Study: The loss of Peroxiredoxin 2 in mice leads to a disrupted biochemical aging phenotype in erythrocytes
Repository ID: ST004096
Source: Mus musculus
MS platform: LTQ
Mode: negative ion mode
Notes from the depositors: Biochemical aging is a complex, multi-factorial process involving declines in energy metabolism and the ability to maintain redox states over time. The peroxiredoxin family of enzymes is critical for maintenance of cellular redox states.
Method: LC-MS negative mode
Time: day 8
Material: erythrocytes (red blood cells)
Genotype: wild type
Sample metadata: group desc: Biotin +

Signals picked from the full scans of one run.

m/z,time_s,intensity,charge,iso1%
451.8,226,1.6e3,-,-
434.7,226,1.3e3,-,-
564.6,226,1.3e3,-,-
462.6,226,1.7e3,1,45
623.7,226,1.4e3,-,-
418.1,227,3.1e3,-,-
484.5,227,2.2e3,-,-
540.5,227,1.4e3,-,-
468.8,227,1.4e3,-,-
272.8,227,2.5e3,-,-
330.4,227,2.1e3,-,-
378.6,227,1.7e3,-,-
590.2,227,1.6e3,-,-
431.9,227,1.6e3,-,-
301.0,228,6.1e3,1,28
362.4,228,1.7e3,-,-
575.0,228,1.4e3,-,-
307.1,228,1.4e3,-,-
390.1,228,1.4e3,-,-
396.5,228,1.8e3,-,-
327.4,228,1.6e3,-,-
498.7,228,1.6e3,-,-
548.0,228,1.5e3,-,-
408.6,228,1.4e3,-,-
316.9,228,5.8e3,-,-
204.2,228,3.4e3,-,-
300.2,228,2.3e3,-,-
313.3,228,2.3e3,-,-
602.5,228,1.5e3,-,-
512.6,228,1.4e3,-,-
497.7,228,1.3e3,-,-
343.9,229,2.4e3,-,-
522.1,229,1.8e3,-,-
501.6,229,1.8e3,-,-
602.0,229,1.7e3,-,-
480.1,229,1.4e3,-,-
612.2,229,1.5e3,-,-
489.5,229,1.3e3,-,-
328.3,230,2.6e3,-,-
156.2,230,2.2e3,-,-
